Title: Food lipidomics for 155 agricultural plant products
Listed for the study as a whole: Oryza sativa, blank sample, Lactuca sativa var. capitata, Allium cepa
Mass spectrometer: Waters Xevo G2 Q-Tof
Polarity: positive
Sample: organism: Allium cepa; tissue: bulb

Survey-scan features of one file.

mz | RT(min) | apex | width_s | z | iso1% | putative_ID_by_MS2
1066.850 | 6.33 | 1.3e3 | 3 | - | - |
870.698 | 6.33 | 1.1e3 | 16 | - | - |
830.666 | 6.34 | 3.1e3 | 4 | 1 | 55 |
1030.778 | 6.36 | 1.7e3 | 8 | - | - |
1056.811 | 6.36 | 1.3e3 | 3 | 1 | 66 |
688.491 | 6.37 | 1.3e3 | 14 | - | - |
830.660 | 6.37 | 2.3e3 | 2 | - | - |
147.931 | 6.37 | 1.2e3 | 30 | - | - |
170.128 | 6.38 | 1.3e3 | 30 | - | - |
391.281 | 6.40 | 1.9e3 | 3 | - | - |
694.666 | 6.41 | 1.5e3 | 4 | 1 | 36 |
912.762 | 6.41 | 1.7e3 | 5 | - | - |
1034.815 | 6.41 | 1.9e3 | 6 | 1 | 74 |
391.285 | 6.43 | 1.9e3 | 7 | - | - |
632.561 | 6.44 | 3.5e3 | 4 | 1 | 56 |
149.023 | 6.49 | 1.1e3 | 5 | - | - |
391.287 | 6.53 | 1.5e3 | 9 | - | - |
726.648 | 6.53 | 9.9e2 | 3 | 1 | 55 |
694.629 | 6.53 | 1.0e3 | 3 | - | - |
188.960 | 6.55 | 9.9e2 | 2 | - | - |
589.518 | 6.56 | 9.1e3 | 5 | 1 | 50 |
872.585 | 6.57 | 1.5e3 | 4 | - | - |
696.685 | 6.58 | 2.6e3 | 4 | - | - |
888.767 | 6.60 | 1.3e3 | 2 | - | - |
872.576 | 6.63 | 1.1e3 | 5 | 1 | 39 |
190.961 | 6.63 | 1.1e3 | 3 | - | - |
910.750 | 6.64 | 2.0e3 | 4 | - | - |
888.759 | 6.64 | 1.7e3 | 3 | 1 | 56 |
688.491 | 6.65 | 1.0e3 | 8 | - | - |
911.751 | 6.67 | 1.4e3 | 1 | - | - |
1036.831 | 6.67 | 1.5e3 | 4 | 1 | 68 |
871.556 | 6.68 | 1.6e3 | 3 | - | - |
910.747 | 6.69 | 1.2e3 | 2 | - | - |
914.783 | 6.69 | 1.9e3 | 5 | - | - |
915.784 | 6.71 | 1.5e3 | 5 | 1 | 53 |
871.574 | 6.73 | 1.2e3 | 10 | - | - |
1062.853 | 6.77 | 1.2e3 | 3 | 1 | 70 |
391.284 | 6.78 | 1.6e3 | 9 | - | - |
392.287 | 6.79 | 1.1e3 | 1 | - | - |
603.538 | 6.79 | 1.3e3 | 2 | - | - |
858.693 | 6.80 | 1.0e3 | 3 | 1 | 51 |
886.752 | 6.87 | 1.2e3 | 4 | 1 | 75 |
688.492 | 6.94 | 1.1e3 | 6 | - | - |
149.932 | 6.94 | 1.3e3 | 3 | - | - |
912.765 | 6.95 | 2.6e3 | 5 | - | - |
890.781 | 6.95 | 2.0e3 | 5 | 1 | 58 |
855.742 | 6.95 | 1.3e3 | 5 | - | - |
913.771 | 6.96 | 1.6e3 | 4 | - | - |
149.025 | 6.99 | 1.1e3 | 4 | - | - |
916.800 | 7.01 | 1.4e3 | 4 | 1 | 66 |
170.129 | 7.01 | 1.2e3 | 8 | - | - |
147.933 | 7.01 | 1.1e3 | 15 | - | - |
1064.859 | 7.02 | 1.2e3 | 3 | 1 | 53 |
617.549 | 7.03 | 2.4e3 | 4 | 1 | 44 |
149.022 | 7.03 | 1.1e3 | 5 | - | - |
391.284 | 7.03 | 1.8e3 | 16 | - | - |
688.493 | 7.05 | 1.3e3 | 11 | - | - |
188.960 | 7.08 | 1.1e3 | 6 | - | - |
750.634 | 7.12 | 1.6e3 | 5 | 1 | 65 |
768.665 | 7.12 | 1.7e3 | 4 | - | - |
857.530 | 7.12 | 1.4e3 | 4 | 1 | 56 |
859.538 | 7.13 | 2.1e3 | 2 | 1 | 35 |
1065.876 | 7.14 | 1.1e3 | 2 | - | - |
769.664 | 7.15 | 1.3e3 | 2 | - | - |
1065.867 | 7.15 | 1.2e3 | 5 | - | - |
147.932 | 7.15 | 1.1e3 | 2 | - | - |
871.579 | 7.15 | 1.0e3 | 3 | - | - |
1064.874 | 7.17 | 1.6e3 | 3 | - | - |
751.662 | 7.18 | 1.1e3 | 3 | - | - |
397.388 | 7.18 | 1.4e3 | 2 | - | - |
914.782 | 7.20 | 1.2e3 | 2 | - | - |
149.932 | 7.20 | 1.4e3 | 10 | - | - |
395.366 | 7.22 | 1.1e3 | 4 | - | - |
914.772 | 7.22 | 1.4e3 | 2 | 1 | 80 |
882.735 | 7.23 | 1.5e3 | 4 | 1 | 85 |
188.957 | 7.23 | 1.3e3 | 2 | - | - |
1090.871 | 7.27 | 1.1e3 | 2 | 1 | 54 |
688.487 | 7.28 | 1.0e3 | 4 | - | - |
1091.885 | 7.29 | 1.5e3 | 3 | - | - |
1090.878 | 7.31 | 1.6e3 | 4 | - | - |
170.129 | 7.32 | 1.1e3 | 5 | - | - |
190.959 | 7.35 | 1.2e3 | 9 | - | - |
170.126 | 7.37 | 1.1e3 | 2 | - | - |
920.309 | 7.38 | 1.2e3 | 2 | - | - |
933.763 | 7.41 | 1.8e3 | 4 | - | - |
934.779 | 7.41 | 1.1e3 | 4 | 1 | 69 |
892.737 | 7.41 | 1.0e4 | 4 | 1 | 62 | TG 54:8, C57H94O6 [M+NH4]+
934.763 | 7.41 | 1.8e3 | 3 | - | - |
1066.877 | 7.42 | 1.5e3 | 5 | 1 | 75 |
391.284 | 7.43 | 1.6e3 | 23 | - | - |
149.932 | 7.46 | 1.1e3 | 4 | - | - |
536.436 | 7.47 | 1.3e3 | 7 | - | - |
147.932 | 7.47 | 1.2e3 | 3 | - | - |
688.489 | 7.51 | 1.4e3 | 7 | - | - |
1093.896 | 7.52 | 5.3e3 | 5 | 1 | 36 |
916.790 | 7.52 | 1.2e3 | 4 | 1 | 59 |
1109.921 | 7.53 | 3.1e3 | 5 | 1 | 65 |
1114.884 | 7.53 | 1.5e3 | 4 | 1 | 70 |
1092.893 | 7.54 | 7.5e3 | 5 | - | - |
391.282 | 7.56 | 1.5e3 | 4 | - | - |
630.579 | 7.58 | 1.7e3 | 3 | - | - |
630.589 | 7.59 | 1.0e3 | 2 | - | - |
868.734 | 7.60 | 1.9e3 | 6 | - | - |
149.023 | 7.61 | 1.4e3 | 2 | - | - |
868.742 | 7.62 | 2.3e3 | 5 | - | - |
869.739 | 7.64 | 1.3e3 | 7 | - | - |
391.285 | 7.66 | 1.8e3 | 18 | - | - |
536.439 | 7.67 | 1.9e3 | 4 | 1 | 41 |
1010.848 | 7.67 | 1.3e3 | 3 | 1 | 62 |
894.752 | 7.68 | 4.6e4 | 4 | 1 | 58 | C57H100NO6+
908.770 | 7.68 | 1.1e3 | 3 | - | - |
935.780 | 7.69 | 5.1e3 | 5 | 1 | 91 |
900.708 | 7.69 | 1.2e3 | 5 | 1 | 61 |
536.431 | 7.71 | 1.7e3 | 4 | - | - |
856.739 | 7.76 | 1.5e3 | 5 | - | - |
536.439 | 7.76 | 1.5e3 | 3 | - | - |
1094.908 | 7.77 | 5.0e3 | 6 | 1 | 76 |
923.774 | 7.77 | 1.1e3 | 4 | 1 | 59 |
882.747 | 7.78 | 7.9e3 | 4 | 1 | 53 |
1112.942 | 7.78 | 1.5e3 | 3 | 1 | 47 |
863.686 | 7.78 | 1.4e3 | 5 | 1 | 63 |
971.596 | 7.78 | 1.3e3 | 3 | - | - |
880.716 | 7.78 | 1.1e4 | 5 | 1 | 62 |
921.745 | 7.78 | 2.7e3 | 4 | 1 | 83 |
969.594 | 7.78 | 1.0e3 | 3 | - | - |
1116.891 | 7.79 | 1.5e3 | 2 | - | - |
1096.911 | 7.79 | 1.4e3 | 5 | - | - |
1112.921 | 7.79 | 1.4e3 | 5 | - | - |
844.744 | 7.79 | 1.5e3 | 3 | 1 | 52 |
688.488 | 7.79 | 1.2e3 | 8 | - | - |
845.729 | 7.80 | 9.9e2 | 2 | - | - |
844.736 | 7.81 | 1.4e3 | 4 | - | - |
858.517 | 7.82 | 1.4e3 | 2 | 1 | 33 |
857.528 | 7.83 | 2.4e3 | 3 | - | - |
766.646 | 7.83 | 9.2e3 | 4 | 1 | 64 |
855.503 | 7.83 | 2.1e3 | 3 | - | - |
855.517 | 7.84 | 2.7e3 | 4 | 1 | 68 |
391.279 | 7.84 | 1.4e3 | 2 | - | - |
1094.933 | 7.86 | 1.2e3 | 3 | - | - |
857.517 | 7.86 | 2.2e3 | 3 | - | - |
170.130 | 7.87 | 1.2e3 | 12 | - | - |
149.025 | 7.88 | 1.3e3 | 4 | - | - |
870.752 | 7.92 | 2.3e4 | 5 | 1 | 65 | TG 52:5, C55H96O6 [M+NH4]+
911.784 | 7.92 | 3.3e3 | 6 | - | - |
1120.926 | 7.92 | 2.3e3 | 5 | 1 | 73 |
1137.949 | 7.92 | 1.0e3 | 7 | - | - |
940.826 | 7.94 | 1.4e3 | 5 | - | - |
966.813 | 7.95 | 1.1e3 | 6 | - | - |
924.795 | 7.95 | 1.0e3 | 5 | 1 | 69 |
896.768 | 7.96 | 8.8e4 | 7 | 1 | 63 | TG 54:6, C57H98O6 [M+NH4]+
917.693 | 7.96 | 1.7e3 | 8 | 1 | 61 |
967.816 | 7.96 | 1.1e3 | 7 | 1 | 49 |
937.796 | 7.97 | 9.4e3 | 7 | 1 | 76 |
901.724 | 7.97 | 3.6e3 | 8 | 1 | 55 |
910.772 | 7.97 | 1.1e3 | 8 | - | - |
1013.860 | 7.99 | 9.9e2 | 8 | - | - |
902.731 | 8.01 | 1.0e3 | 2 | - | - |
858.752 | 8.02 | 2.8e3 | 6 | 1 | 78 |
926.807 | 8.05 | 1.3e3 | 6 | 1 | 65 |
925.791 | 8.06 | 1.7e3 | 4 | - | - |
884.768 | 8.07 | 1.2e4 | 5 | 1 | 66 | C56H102NO6+
782.724 | 8.09 | 1.2e3 | 7 | - | - |
925.809 | 8.10 | 1.3e3 | 2 | - | - |
846.755 | 8.10 | 3.2e3 | 7 | 1 | 66 |
149.932 | 8.11 | 1.2e3 | 2 | - | - |
391.283 | 8.12 | 1.8e3 | 11 | - | - |
391.289 | 8.13 | 1.0e3 | 4 | - | - |
1123.921 | 8.16 | 1.1e3 | 2 | - | - |
1122.938 | 8.17 | 2.3e3 | 7 | - | - |
942.805 | 8.18 | 1.1e3 | 6 | - | - |
877.726 | 8.19 | 3.5e3 | 5 | 1 | 47 |
893.701 | 8.19 | 1.7e3 | 6 | 1 | 58 |
1002.867 | 8.19 | 1.3e3 | 5 | - | - |
872.771 | 8.20 | 7.0e4 | 5 | 1 | 61 |
913.800 | 8.20 | 7.6e3 | 7 | 1 | 85 |
988.856 | 8.20 | 1.2e3 | 6 | 1 | 54 |
886.778 | 8.22 | 1.0e3 | 5 | - | - |
901.794 | 8.24 | 4.1e3 | 8 | - | - |
898.789 | 8.26 | 8.9e4 | 5 | 1 | 65 | TG 54:5, C57H100O6 [M+NH4]+
940.823 | 8.26 | 7.8e3 | 6 | 1 | 31 |
939.816 | 8.26 | 7.5e3 | 6 | - | - |
1014.870 | 8.26 | 1.6e3 | 5 | 1 | 40 |
912.803 | 8.26 | 1.2e3 | 4 | - | - |
903.741 | 8.27 | 2.9e3 | 6 | 1 | 86 |
919.717 | 8.27 | 1.9e3 | 6 | 1 | 46 |
149.929 | 8.27 | 1.1e3 | 7 | - | - |
926.819 | 8.29 | 1.5e3 | 6 | - | - |
968.837 | 8.29 | 1.1e3 | 6 | 1 | 53 |
796.739 | 8.31 | 1.2e3 | 5 | - | - |
860.772 | 8.32 | 4.6e3 | 7 | 1 | 64 |
391.287 | 8.34 | 1.4e3 | 6 | - | - |
924.800 | 8.35 | 2.0e3 | 3 | 1 | 76 |
147.932 | 8.35 | 1.2e3 | 29 | - | - |
928.822 | 8.37 | 1.6e3 | 5 | - | - |
886.789 | 8.38 | 1.2e4 | 5 | 1 | 60 | TG 53:4, C56H100O6 [M+NH4]+
887.789 | 8.40 | 6.5e3 | 4 | - | - |
927.814 | 8.40 | 2.0e3 | 6 | - | - |
822.758 | 8.41 | 1.5e3 | 8 | - | - |
890.807 | 8.44 | 1.4e3 | 5 | - | - |
170.129 | 8.45 | 1.0e3 | 12 | - | - |
